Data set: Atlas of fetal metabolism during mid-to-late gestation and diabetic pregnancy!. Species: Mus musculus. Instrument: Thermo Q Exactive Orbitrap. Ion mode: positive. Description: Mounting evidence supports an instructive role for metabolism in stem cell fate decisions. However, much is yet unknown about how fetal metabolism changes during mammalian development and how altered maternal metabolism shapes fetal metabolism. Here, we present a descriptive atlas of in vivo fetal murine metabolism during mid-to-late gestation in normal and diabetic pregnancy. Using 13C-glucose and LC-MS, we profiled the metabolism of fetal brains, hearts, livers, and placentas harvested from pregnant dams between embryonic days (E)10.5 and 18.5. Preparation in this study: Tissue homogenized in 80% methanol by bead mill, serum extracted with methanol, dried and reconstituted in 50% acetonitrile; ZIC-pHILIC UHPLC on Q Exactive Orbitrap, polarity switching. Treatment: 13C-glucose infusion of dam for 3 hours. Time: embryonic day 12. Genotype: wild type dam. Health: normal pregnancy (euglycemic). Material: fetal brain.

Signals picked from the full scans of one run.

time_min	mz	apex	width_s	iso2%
6.93	213.1589	1.5e4	19	-
6.93	180.0437	1.3e4	23	-
6.93	151.0961	1.3e4	23	-
6.98	126.0350	1.5e5	15	-
6.98	247.1392	1.3e5	19	-
6.98	523.0458	1.2e5	13	-
6.98	212.1257	1.2e5	25	-
6.98	219.1332	1.0e5	19	-
6.98	383.0850	6.1e4	16	-
6.98	332.0894	4.8e4	19	-
6.98	212.1109	4.3e4	36	-
6.98	250.1493	4.1e4	16	-
6.98	136.0211	3.8e4	48	-
6.98	328.1126	2.9e4	13	-
6.98	193.1328	1.8e4	29	-
6.98	284.0787	1.7e4	13	-
6.98	117.0699	1.1e4	20	-
7.03	231.1443	1.6e5	25	-
7.03	174.0868	1.1e5	22	-
7.03	280.0907	7.5e4	31	-
7.03	86.0604	6.4e4	58	-
7.03	751.0903	6.2e4	19	-
7.03	440.0590	6.2e4	15	-
7.03	337.1083	5.2e4	15	-
7.03	116.1433	4.2e4	16	-
7.08	258.0520	1.9e5	19	-
7.08	124.9986	1.7e5	16	-
7.08	126.0022	1.4e5	19	-
7.08	768.1184	8.2e4	13	-
7.08	258.1688	7.7e4	16	-
7.08	110.0071	7.1e4	16	-
7.08	643.1037	7.0e4	12	-
7.08	469.1959	5.3e4	15	-
7.08	86.0956	4.6e4	12	-
7.08	257.1481	4.3e4	39	-
7.08	229.0842	3.4e4	16	-
7.08	114.0549	3.3e4	19	-
7.13	127.0187	1.8e5	19	-
7.13	283.1088	1.5e5	16	-
7.13	90.0450	1.2e5	12	-
7.13	503.0594	1.1e5	22	-
7.13	257.0789	1.0e5	19	-
7.13	520.0853	9.7e4	9	-
7.18	715.1254	1.8e5	15	-
7.18	90.0777	1.5e5	15	-
7.18	250.9914	7.7e4	12	-
7.18	593.1206	7.4e4	12	-
7.24	468.1068	2.0e5	15	-
7.24	126.0126	1.0e5	19	-
7.24	144.9815	8.4e4	52	-
7.24	91.0522	7.3e4	18	-
7.29	272.0899	1.3e5	18	-
7.29	258.0746	1.3e5	24	-
7.29	90.0641	1.2e5	24	-
7.29	522.1180	1.2e5	22	-
7.29	90.0323	1.1e5	25	-
7.29	126.0606	1.1e5	31	-
7.34	87.0788	2.0e5	22	-
7.34	129.0655	1.4e5	34	-
7.34	361.1634	1.3e5	22	-
7.34	73.7898	7.2e4	12	-
7.34	106.0862	7.0e4	37	-
7.34	115.0500	5.0e4	28	-
7.39	278.1447	1.8e5	18	-
7.39	789.1267	1.8e5	25	-
7.39	485.0691	1.1e5	22	-
7.39	130.0329	9.2e4	22	-
7.39	325.1525	8.6e4	24	-
7.39	130.0107	8.4e4	27	-
7.39	249.1547	7.4e4	28	-
7.44	147.0806	1.8e5	24	-
7.44	147.0999	1.8e5	19	-
7.44	123.0553	1.7e5	34	-
7.44	669.1299	1.3e5	25	-
7.44	130.0655	8.8e4	22	-
7.44	405.2074	8.2e4	31	-
7.44	87.0556	5.6e4	19	-
7.49	101.0710	1.7e5	31	-
7.49	152.0926	1.6e5	27	-
7.49	156.0968	1.1e5	21	-
7.49	189.1225	9.5e4	21	-
7.49	92.0166	8.9e4	25	-
7.49	349.0722	8.6e4	28	-
7.49	542.0663	7.7e4	15	-
7.49	914.1413	7.6e4	18	-
7.49	186.1052	7.5e4	15	-
7.49	367.1484	6.1e4	15	-
7.54	321.1134	9.2e4	12	-
7.54	149.1316	5.7e4	12	-
7.59	106.0770	2.1e5	9	-
7.59	169.0575	2.1e5	15	-
7.59	157.0733	1.5e5	27	-
7.59	171.0759	1.1e5	34	-
7.59	433.1040	1.0e5	12	-
7.59	155.0421	8.6e4	12	-
7.59	212.1770	8.5e4	18	-
7.59	213.0933	6.8e4	21	-
7.59	433.3290	5.4e4	24	-
7.65	330.0715	2.0e5	18	-
7.65	146.0919	1.5e5	18	-
7.65	219.0966	8.6e4	18	-
7.65	234.0760	7.2e4	15	-
7.65	266.1224	7.0e4	18	-
7.65	111.0552	6.5e4	21	-
7.65	309.1280	6.3e4	12	-
7.65	519.1767	5.0e4	12	-
7.69	98.9831	1.2e5	9	-
7.69	273.0739	1.1e5	21	-
7.69	359.1464	1.1e5	46	-
7.69	330.1409	1.0e5	21	-
7.69	112.0868	5.7e4	24	-
7.74	146.1170	2.1e5	18	-
7.74	148.0529	1.8e5	21	-
7.74	331.0681	1.7e5	21	-
7.74	175.0708	1.2e5	37	-
7.74	104.0589	1.0e5	33	-
7.74	513.1368	8.8e4	12	-
7.74	150.0605	6.9e4	24	-
7.80	361.1813	1.6e5	21	-
7.80	104.0425	1.4e5	18	-
7.80	104.0982	1.3e5	21	-
7.80	629.2499	1.1e5	15	-
7.80	150.0179	1.0e5	27	-
7.80	104.0743	9.8e4	15	-
7.80	150.1157	8.8e4	30	-
7.80	148.0850	5.8e4	21	-
7.80	161.1276	5.7e4	21	-
7.80	105.0675	4.5e4	12	-
7.84	149.0571	1.6e5	27	-
7.84	91.2860	1.1e5	18	-
7.84	80.9730	9.7e4	27	-
7.84	149.0149	8.3e4	27	-
7.84	421.1093	7.4e4	24	-
7.84	287.1355	7.3e4	24	-
7.84	146.1649	6.8e4	43	-
7.84	514.1334	6.7e4	18	-
7.84	149.0433	5.7e4	21	-
7.84	151.0635	4.7e4	30	-
7.89	367.1186	2.0e5	24	-
7.89	79.0216	1.3e5	491	-
7.89	103.0584	8.9e4	27	-
7.89	119.0895	6.8e4	437	-
7.89	109.0600	6.4e4	27	-
7.89	86.0513	4.9e4	33	-
7.94	86.0960	2.0e5	21	-
7.94	148.0649	2.0e5	24	-
7.94	378.1218	1.3e5	15	-
7.94	339.1065	1.2e5	24	-
7.94	91.7835	1.0e5	21	-
7.94	156.0412	1.0e5	21	-
7.94	150.0466	9.9e4	36	-
7.94	104.0828	9.0e4	33	-
7.94	71.0727	8.2e4	27	-
7.94	104.0994	8.2e4	30	-
7.94	149.0445	8.1e4	18	-
7.94	149.1119	7.5e4	24	-
7.94	572.1841	7.3e4	15	-
7.94	420.3171	7.1e4	52	-
7.94	71.0713	6.0e4	37	-
7.94	104.1063	5.9e4	21	-
7.99	366.9502	2.1e5	24	-
7.99	367.3202	1.6e5	21	-
7.99	355.1136	8.1e4	27	-
7.99	354.1104	7.3e4	27	-
7.99	104.0627	6.0e4	24	-
7.99	154.0437	5.5e4	50	-
8.05	203.1135	1.9e5	15	-
8.05	353.1070	1.8e5	27	-
8.05	340.1446	1.1e5	30	-
8.05	336.1388	8.7e4	19	-
8.05	377.1488	5.0e4	34	-
8.10	222.0283	1.9e5	37	-
8.10	246.0785	1.7e5	43	-
8.10	185.0475	1.6e5	33	-
8.10	359.1672	1.3e5	16	-
8.10	88.0396	1.0e5	22	-
8.10	351.1084	9.9e4	16	-
8.15	428.1772	2.1e5	19	-
8.15	381.1016	1.3e5	19	-
8.15	116.0341	1.2e5	19	-
8.15	263.0534	1.1e5	56	-
8.15	185.1046	1.0e5	22	-
8.15	102.1279	7.2e4	19	-
8.15	112.0869	4.7e4	509	-
8.15	473.1369	3.6e4	19	-
8.20	404.1597	1.5e5	19	-
8.20	402.1530	1.0e5	19	-
8.20	302.0623	7.3e4	19	-
8.20	403.1561	7.0e4	9	-
8.20	378.0683	5.7e4	12	-
8.20	138.0577	5.2e4	13	-
8.20	106.0863	2.8e4	223	-
8.26	417.0892	9.6e4	13	-
8.26	156.0976	8.8e4	28	-
8.26	250.0922	6.6e4	12	-
8.26	298.0954	6.4e4	22	-
8.31	245.0601	1.7e5	16	-
8.31	431.0712	1.7e5	16	-
8.31	264.0466	1.0e5	59	-
8.31	176.0305	9.3e4	19	-
